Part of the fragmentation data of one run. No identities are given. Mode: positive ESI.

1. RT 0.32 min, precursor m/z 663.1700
[72.0813,47]; [84.0809,33]; [85.0286,82]; [98.9752,45]; [127.0389,34]; [148.0602,38]; [158.9965,86]; [159.0769,145]; [170.9966,42]; [173.0123,83];
[176.1030,106]; [185.0123,101]; [191.0230,33]; [194.9959,38]; [201.0078,58]; [203.0223,71]; [220.0687,37]; [221.0342,38]; [228.0577,36]; [249.0282,34];
[264.0682,34]; [291.0390,54]; [293.0540,911]; [294.0570,72]; [309.0486,52]; [309.0840,44]; [311.0645,884]; [312.0683,82]; [339.0604,999]; [340.0642,98];
[365.0767,59]; [373.0745,34]; [454.0988,85]; [455.1067,87]; [617.1606,197]; [618.1653,50]

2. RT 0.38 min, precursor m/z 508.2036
[119.0493,36]; [123.0441,66]; [127.0390,70]; [136.0758,438]; [137.0792,41]; [147.0441,54]; [165.0548,586]; [166.0582,62]; [182.0813,999]; [183.0851,117]

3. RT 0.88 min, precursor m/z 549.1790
[56.9786,12]; [64.9780,11]; [73.0284,14]; [91.0572,22]; [98.8708,13]; [149.0455,20]; [159.1676,14]; [167.0553,53]; [221.0848,25]; [225.0437,73];
[227.0235,16]; [239.0948,138]; [277.0880,17]; [295.1049,21]; [299.0606,25]; [549.1790,999]

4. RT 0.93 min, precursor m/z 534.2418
[72.0811,42]; [81.0339,45]; [169.0975,106]; [279.0551,47]; [281.0706,150]; [299.0811,999]; [534.2402,76]

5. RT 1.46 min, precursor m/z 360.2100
[84.0809,34]; [86.0966,999]; [87.0998,47]; [102.0914,76]; [129.1022,56]; [199.1804,365]; [200.1843,48]; [216.9783,137]; [227.1756,168]; [247.1289,90];
[360.2053,35]

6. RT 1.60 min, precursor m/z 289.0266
[86.0965,38]; [107.0492,999]; [108.0524,74]; [113.9637,115]; [131.9743,34]; [162.0003,40]; [162.9842,436]; [163.9868,37]; [164.0158,59]; [166.9792,74];
[180.9947,296]; [181.9975,32]; [182.9740,41]; [194.9739,367]; [195.9769,36]; [196.9532,145]; [204.0108,62]; [212.9845,165]; [214.9639,100]; [222.0214,183];
[224.0007,173]; [224.9843,39]; [248.0004,110]; [266.0108,277]; [267.0133,48]

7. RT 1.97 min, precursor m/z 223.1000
[58.0656,89]; [72.9373,56]; [73.0651,34]; [84.0808,43]; [86.0966,44]; [91.0543,38]; [93.0698,41]; [107.0853,39]; [113.9637,441]; [119.0491,75];
[122.0599,44]; [130.0649,49]; [131.9742,118]; [137.9642,43]; [141.9586,513]; [149.0233,181]; [153.1018,45]; [155.9747,196]; [156.9826,101]; [159.9692,460];
[163.0393,60]; [163.0754,53]; [164.0706,999]; [165.0549,41]; [174.9936,44]; [176.0704,109]; [177.0548,41]; [177.0902,40]; [177.9566,154]; [178.0858,34];
[178.1227,73]; [182.0812,43]; [196.0969,68]; [199.9964,38]; [200.9722,217]; [205.0850,39]

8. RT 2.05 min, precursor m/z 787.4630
[64.9556,40]; [86.0964,100]; [187.9343,57]; [387.2136,89]; [405.2251,999]; [406.2276,196]; [495.2959,351]; [496.2975,196]

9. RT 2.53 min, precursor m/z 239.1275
[56.9654,207]; [67.0546,250]; [69.0702,386]; [70.0655,491]; [81.0701,579]; [83.0858,275]; [89.0599,385]; [91.0543,246]; [93.0700,352]; [95.0856,515];
[97.0648,222]; [105.0336,326]; [105.0699,307]; [107.0855,284]; [109.0284,290]; [109.0651,262]; [109.1010,221]; [113.9637,717]; [119.0856,519]; [121.1011,255];
[123.0805,281]; [131.0857,251]; [131.9743,220]; [133.1011,334]; [135.0802,245]; [136.9043,405]; [147.1169,557]; [157.1016,321]; [163.0758,339]; [175.1119,519];
[193.0854,737]; [203.1075,277]; [216.9154,453]; [221.1162,500]; [221.1522,328]; [239.1241,999]

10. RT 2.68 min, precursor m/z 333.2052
[81.0701,472]; [85.0648,448]; [86.0965,406]; [93.0700,448]; [95.0857,566]; [97.0652,313]; [105.0701,513]; [107.0856,519]; [109.1011,407]; [119.0855,595];
[121.1011,546]; [131.0855,498]; [133.1013,507]; [135.0807,321]; [145.1013,563]; [147.1168,519]; [149.0598,534]; [149.0964,349]; [157.1014,435]; [159.1167,401];
[171.1167,357]; [173.1325,321]; [183.1172,342]; [195.1173,323]; [209.1328,385]; [211.1478,380]; [251.1808,562]; [269.1537,429]; [269.1898,999]; [270.1907,370];
[287.2000,881]; [297.1847,318]; [298.1795,558]; [315.1584,399]; [315.1954,923]; [333.2060,939]

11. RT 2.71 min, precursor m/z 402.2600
[70.0654,143]; [72.0812,133]; [81.0700,101]; [83.0858,87]; [84.0809,134]; [86.0964,140]; [93.0698,108]; [95.0855,108]; [105.0698,67]; [107.0855,118];
[109.1011,93]; [119.0853,70]; [120.0805,67]; [121.0648,126]; [121.1013,108]; [126.0913,205]; [129.1018,65]; [130.0860,79]; [131.0855,65]; [133.1012,127];
[145.1014,100]; [147.0801,73]; [157.1008,78]; [159.1166,82]; [171.1170,83]; [180.1016,126]; [221.1300,130]; [285.1841,77]; [331.1898,111]; [349.2088,90];
[357.0788,70]; [360.1065,68]; [367.2299,109]; [384.2549,70]; [385.2388,160]; [402.2631,999]

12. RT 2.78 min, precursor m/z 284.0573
[187.0052,65]; [225.0209,67]; [243.0311,121]; [261.0417,999]; [262.0445,137]; [284.0574,34]

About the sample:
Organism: Rattus norvegicus
Mass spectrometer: Q Exactive
Sample: material: feces
Study: ONR RatStudy
